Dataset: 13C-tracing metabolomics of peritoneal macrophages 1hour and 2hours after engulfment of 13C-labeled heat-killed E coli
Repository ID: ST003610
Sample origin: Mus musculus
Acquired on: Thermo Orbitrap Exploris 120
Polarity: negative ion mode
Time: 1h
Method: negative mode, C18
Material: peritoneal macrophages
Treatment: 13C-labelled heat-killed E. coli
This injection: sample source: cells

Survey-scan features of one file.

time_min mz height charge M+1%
1.47 98.025 8.4e4 - -
1.47 147.959 6.6e4 - -
1.47 78.919 3.4e5 - -
1.47 120.032 2.7e5 - -
1.47 103.040 2.2e5 - -
1.47 136.892 1.2e5 - -
1.48 117.929 1.4e5 - -
1.48 102.957 9.9e4 - -
1.49 115.040 7.8e4 - -
1.49 234.872 6.9e4 - -
1.50 120.032 2.5e5 - -
1.50 84.991 8.5e4 - -
1.50 80.917 3.6e5 - -
1.50 83.025 2.1e5 - -
1.51 188.972 7.9e4 - -
1.51 237.871 7.0e4 - -
1.52 115.040 8.2e4 - -
1.53 112.986 4.9e5 - -
1.53 126.965 4.0e5 - -
1.53 134.895 3.7e5 - -
1.53 103.040 2.2e5 - -
1.53 188.972 8.6e4 - -
1.54 134.895 3.5e5 - -
1.54 78.919 3.5e5 - -
1.55 141.017 3.5e5 - -
1.56 102.957 1.0e5 - -
1.56 147.959 5.8e4 - -
1.56 143.916 2.3e5 - -
1.57 141.017 3.4e5 - -
1.58 112.986 5.4e5 - -
1.58 103.040 2.2e5 - -
1.58 93.021 1.1e5 - -
1.58 156.895 9.0e4 - -
1.58 83.025 2.1e5 - -
1.59 102.957 9.3e4 - -
1.59 98.025 7.2e4 - -
1.59 120.032 2.7e5 - -
1.60 101.024 1.3e5 - -
1.60 80.917 3.7e5 - -
1.61 112.986 5.1e5 - -
1.61 143.916 2.5e5 - -
1.61 127.001 4.2e5 - -
1.61 83.025 2.1e5 - -
1.62 112.986 5.4e5 - -
1.62 80.917 3.6e5 - -
1.62 188.972 9.6e4 - -
1.63 126.965 3.9e5 - -
1.63 172.994 5.8e4 - -
1.64 80.917 3.6e5 - -
1.64 98.025 6.7e4 - -
1.65 102.957 9.7e4 - -
1.66 112.986 6.1e5 - -
1.67 103.040 5.5e5 - -
1.67 187.098 2.4e5 1 10
1.68 134.047 2.4e5 1 6
1.68 83.025 2.4e5 - -
1.68 253.061 7.6e4 - -
1.69 112.986 5.9e5 - -
1.69 199.007 1.1e5 - -
1.69 182.046 6.0e4 - -
1.69 201.026 6.7e4 1 13
1.69 237.067 6.3e4 - -
1.69 202.987 1.8e5 - -
1.69 187.010 1.1e5 - -
1.70 247.119 7.6e4 - -
1.70 116.907 2.2e5 - -
1.70 118.904 1.9e5 - -
1.70 268.059 8.6e4 - -
1.70 160.897 8.2e4 - -
1.70 172.994 7.8e4 - -
1.70 120.901 6.1e4 - -
1.71 143.916 4.0e5 - -
1.71 273.098 2.5e5 1 12
1.71 275.114 2.8e5 1 12
1.71 188.972 1.6e5 - -
1.71 375.166 9.7e4 - -
1.71 199.098 6.8e4 - -
1.71 343.101 6.1e4 - -
1.72 259.119 2.6e5 1 13
1.72 229.108 5.8e4 - -
1.72 85.030 1.8e5 - -
1.72 232.975 1.7e5 - -
1.72 213.012 1.4e5 2 22
1.73 261.134 5.3e5 1 13
1.73 185.028 2.1e5 - -
1.73 217.003 1.3e5 - -
1.73 236.971 9.7e4 - -
1.73 204.944 7.6e4 - -
1.73 235.974 8.0e4 - -
1.73 360.239 7.8e4 - -
1.73 200.129 6.0e4 - -
1.73 177.968 5.7e4 - -
1.74 168.989 5.2e5 1 8
1.74 115.921 1.1e5 - -
1.74 99.926 1.0e5 - -
1.74 174.970 8.1e4 - -
1.74 256.155 7.2e4 - -
1.74 200.020 6.4e4 - -
1.74 174.956 5.8e4 - -
1.74 160.954 5.6e4 - -
1.74 182.010 2.6e5 - -
1.74 234.976 2.2e5 - -
1.74 218.960 1.3e5 - -
1.74 178.067 1.3e5 - -
1.74 273.134 1.1e5 - -
1.74 257.819 7.8e4 - -
1.74 255.822 7.7e4 - -
1.74 389.182 7.4e4 - -
1.74 353.049 7.0e4 - -
1.74 177.903 6.4e4 - -
1.74 212.979 5.5e5 - -
1.74 145.043 5.3e5 1 10
1.74 157.087 1.6e5 - -
1.74 213.015 1.1e5 - -
1.74 209.095 1.1e5 - -
1.75 361.150 4.1e5 1 17
1.75 78.919 3.9e5 - -
1.75 333.092 2.9e5 1 21
1.75 192.049 2.7e5 - -
1.75 159.103 1.9e5 - -
1.75 160.842 1.5e5 - -
1.75 162.839 1.5e5 - -
1.75 185.075 1.2e5 - -
1.75 241.996 1.2e5 - -
1.75 171.947 1.0e5 - -
1.75 213.880 9.6e4 - -
1.75 231.160 8.0e4 - -
1.75 231.124 7.9e4 - -
1.75 183.005 7.7e4 - -
1.75 289.102 6.7e4 - -
1.75 296.045 6.4e4 - -
1.75 243.124 2.8e5 1 13
1.75 207.106 2.8e5 - -
1.75 281.997 5.7e4 - -
1.76 173.118 4.5e5 - -
1.76 183.103 2.8e5 1 14
1.76 287.150 2.2e5 1 14
1.76 295.122 1.3e5 - -
1.76 403.197 1.3e5 1 25
1.76 461.167 1.1e5 - -
1.76 213.113 1.0e5 - -
1.76 192.083 9.4e4 - -
1.76 275.150 6.7e4 - -
1.76 214.145 5.3e5 1 13
1.76 297.171 1.2e5 - -
1.76 244.023 7.7e4 - -
1.76 173.037 7.2e4 - -
1.76 244.985 6.0e4 - -
1.77 127.001 5.0e5 - -
1.77 101.024 2.7e5 - -
1.77 165.056 1.9e5 - -
1.77 280.000 1.5e5 - -
1.77 257.139 1.4e5 1 14
1.77 213.026 9.4e4 - -
1.77 201.077 8.1e4 - -
1.77 237.111 6.6e4 - -
1.77 227.041 6.4e4 - -
1.77 285.092 6.0e4 - -
1.77 227.129 2.3e5 1 22
1.77 262.033 2.1e5 - -
1.77 239.129 1.4e5 - -
1.77 234.064 1.4e5 2 31
1.77 269.140 9.7e4 - -
1.77 157.069 8.7e4 - -
1.77 255.124 8.3e4 - -
1.77 323.000 7.2e4 - -
1.77 318.905 6.9e4 - -
1.77 241.057 6.0e4 - -
1.78 185.118 5.3e5 - -
1.78 261.026 3.2e5 - -
1.78 236.096 3.2e5 - -
1.78 230.986 7.0e4 - -
1.78 532.074 6.7e4 - -
1.78 197.020 5.8e4 - -
1.78 117.929 3.7e5 - -
1.78 290.028 2.2e5 - -
1.78 85.029 2.2e5 - -
1.78 241.574 1.7e5 - -
1.78 289.129 1.5e5 - -
1.78 239.069 1.4e5 - -
1.78 247.072 1.2e5 - -
1.78 483.152 1.1e5 - -
1.78 211.098 1.0e5 - -
1.78 242.070 8.7e4 - -
1.78 224.056 8.4e4 - -
1.78 331.140 8.2e4 - -
1.78 328.974 7.7e4 - -
1.78 185.082 3.1e5 - -
1.78 406.130 2.4e5 - -
1.78 245.139 2.3e5 - -
1.78 217.010 9.8e4 - -
1.78 434.991 7.4e4 - -
1.78 253.047 6.7e4 - -
1.78 129.129 5.8e4 - -
1.78 163.840 5.8e4 - -
1.79 300.044 4.0e5 - -
1.79 249.078 3.8e5 2 31
1.79 322.000 3.3e5 - -
1.79 189.077 3.2e5 - -
1.79 281.143 2.9e5 - -
1.79 87.009 2.4e5 - -
1.79 175.080 1.6e5 - -
1.79 171.066 1.6e5 - -
1.79 562.085 9.0e4 - -
1.79 945.510 7.8e4 2 109
1.79 96.020 7.5e4 - -
1.79 313.166 6.7e4 - -
1.79 145.051 6.6e4 - -
1.79 483.164 6.5e4 - -
1.79 159.066 5.8e4 - -
1.79 149.061 4.2e5 - -
1.79 301.041 3.4e5 - -
1.79 357.977 3.2e5 1 20
1.79 519.149 2.8e5 - -
1.79 417.213 2.1e5 - -
1.79 363.942 2.0e5 - -
1.79 380.051 1.6e5 - -
1.79 343.140 1.3e5 - -
1.79 568.051 1.2e5 - -
1.79 317.124 1.1e5 - -
1.79 277.058 8.9e4 - -
1.79 363.166 7.9e4 - -
1.79 168.103 6.7e4 - -
1.79 484.108 6.5e4 - -
1.79 377.076 6.1e4 - -
1.79 291.145 5.8e4 - -
1.79 305.124 5.8e4 - -
1.80 257.103 4.4e5 1 15
1.80 355.029 3.6e5 1 16
1.80 687.272 1.1e5 - -
1.80 143.071 8.1e4 - -
1.80 329.161 7.3e4 - -
1.80 87.045 7.0e4 - -
1.80 359.171 6.6e4 - -
1.80 255.088 4.1e5 2 28
1.80 377.022 3.4e5 1 24
1.80 363.060 2.8e5 - -
1.80 367.032 1.7e5 - -
1.80 354.031 1.4e5 - -
1.80 273.127 1.1e5 - -
1.80 303.145 9.9e4 - -
1.80 511.183 7.7e4 - -
1.80 289.166 7.5e4 - -
1.80 357.003 6.9e4 - -
1.80 967.016 6.5e4 2 112
1.80 435.019 5.7e4 - -
1.81 89.024 2.6e5 - -
1.81 301.166 2.4e5 - -
1.81 121.030 2.4e5 - -
1.81 115.076 1.6e5 - -
1.81 119.947 1.3e5 - -
1.81 321.081 1.2e5 - -
1.81 416.980 1.1e5 - -
1.81 347.047 1.1e5 - -
1.81 259.155 1.0e5 - -
1.81 281.088 9.5e4 - -
1.81 427.219 8.7e4 - -
1.81 102.957 2.2e5 - -
1.81 100.934 1.8e5 - -
1.81 241.108 1.3e5 - -
1.81 259.191 1.1e5 - -
1.81 498.290 8.6e4 - -
1.81 329.109 7.7e4 - -
1.81 389.146 6.9e4 - -
1.81 197.082 6.6e4 - -
1.81 223.101 5.7e4 - -
1.82 241.145 3.4e5 - -
1.82 343.125 1.2e5 - -
1.82 521.119 1.1e5 - -
1.82 381.048 1.0e5 - -
1.82 337.008 1.0e5 - -
1.82 315.145 9.7e4 - -
1.82 265.093 6.9e4 - -
1.82 357.014 6.7e4 - -
1.82 76.969 6.7e4 - -
1.82 968.023 6.1e4 - -
1.82 300.098 5.5e5 1 25
1.82 431.229 4.3e5 1 27
1.82 305.161 1.7e5 - -
1.82 333.156 1.3e5 - -
1.82 306.991 1.1e5 - -
1.82 412.998 1.1e5 - -
1.82 351.052 1.0e5 - -
1.82 262.096 1.0e5 - -
1.82 361.062 7.8e4 - -
1.82 319.176 6.3e4 - -
1.82 308.993 5.9e4 - -
1.82 71.271 5.6e4 - -
1.83 229.145 6.1e5 1 15
1.83 267.073 5.5e5 - -
1.83 302.073 4.0e5 - -
1.83 194.906 3.0e5 - -
1.83 279.048 2.5e5 - -
1.83 365.939 1.9e5 - -
1.83 249.153 1.8e5 - -
1.83 362.970 1.6e5 - -
1.83 279.127 1.2e5 - -
1.83 225.113 1.1e5 - -
1.83 151.040 9.9e4 - -
1.83 321.156 9.3e4 - -
1.83 269.103 7.4e4 - -
1.83 181.087 7.0e4 - -
1.83 268.072 6.9e4 - -
1.83 195.103 6.0e4 - -
1.83 103.040 6.0e5 - -
1.83 135.045 2.3e5 - -
1.83 318.980 2.3e5 - -
1.83 569.201 2.1e5 - -
1.83 307.065 1.9e5 - -
1.83 773.309 1.3e5 - -
1.83 596.220 1.2e5 - -
1.83 482.254 1.2e5 - -
1.83 209.103 1.1e5 - -
1.83 222.067 1.0e5 - -
1.83 104.954 7.9e4 - -
1.83 591.183 7.8e4 - -
1.83 387.114 7.6e4 - -
1.83 353.070 6.4e4 - -
1.83 195.906 5.7e4 - -
1.83 317.161 1.6e5 - -
1.83 197.118 9.9e4 - -
1.83 300.992 6.8e4 - -
1.83 325.148 6.7e4 - -
1.83 261.098 6.5e4 - -
1.83 379.197 6.1e4 - -
1.84 215.092 3.8e5 - -
1.84 273.171 1.2e5 - -
1.84 99.045 1.0e5 - -
1.84 373.187 8.2e4 - -
1.84 223.064 6.5e4 - -
1.84 121.944 6.2e4 - -
1.84 117.929 6.3e5 - -
1.84 447.134 2.6e5 - -
1.84 118.927 1.7e5 - -
1.84 304.990 8.5e4 - -
1.84 254.093 6.7e4 - -
1.84 288.079 6.6e4 - -
1.84 395.192 5.8e4 - -
1.85 363.202 1.4e5 - -
1.85 253.108 1.2e5 - -
1.85 399.919 1.2e5 - -
1.85 421.187 1.0e5 - -
1.85 239.095 8.5e4 - -
1.85 299.113 7.5e4 - -
1.85 101.061 7.2e4 - -
1.85 394.976 6.0e4 - -
1.85 165.041 4.5e5 - -
1.85 264.158 1.1e5 - -
1.85 213.056 1.0e5 - -
1.85 283.119 9.3e4 - -
1.85 573.292 8.2e4 - -
1.85 303.991 7.6e4 - -
1.85 339.164 7.3e4 - -
1.85 302.132 7.1e4 - -
1.85 475.214 6.6e4 - -
1.85 297.036 6.3e4 - -
1.85 74.025 6.2e4 - -
1.85 403.234 5.6e4 - -
1.86 412.967 3.9e5 - -
1.86 310.164 3.5e5 - -
1.86 368.977 2.9e5 - -
1.86 278.153 2.5e5 - -
1.86 482.262 2.1e5 1 45
1.86 300.135 1.8e5 - -
1.86 327.164 1.4e5 - -
1.86 267.160 1.3e5 - -
1.86 342.101 1.2e5 - -
1.86 271.119 1.1e5 - -
1.86 324.179 1.0e5 - -
1.86 182.119 6.1e4 - -
1.86 297.065 1.5e5 - -
1.86 401.916 1.4e5 - -
1.86 301.129 1.4e5 - -
1.86 225.150 1.3e5 - -
1.86 387.203 1.0e5 - -
1.86 280.150 7.3e4 - -
1.86 223.028 6.8e4 - -
1.87 103.040 4.8e5 - -
1.87 201.113 1.8e5 - -
1.87 515.213 9.1e4 - -
1.87 377.086 6.4e4 - -
1.87 193.087 6.1e4 - -
1.87 68.807 6.1e4 - -
1.87 174.887 1.6e5 - -
1.87 361.150 1.5e5 - -
1.87 238.098 1.4e5 - -
1.87 162.104 8.7e4 - -
1.87 487.255 8.3e4 - -
1.87 128.010 7.4e4 - -
1.87 182.989 2.4e5 - -
1.87 347.171 2.0e5 - -
1.87 337.018 1.6e5 - -
1.87 320.190 1.2e5 - -
1.87 144.046 1.2e5 - -
1.87 167.837 8.7e4 - -
1.87 482.756 7.8e4 - -
1.87 361.187 7.7e4 - -
1.88 359.066 4.9e5 1 15
1.88 155.071 1.6e5 - -
1.88 263.129 1.3e5 - -
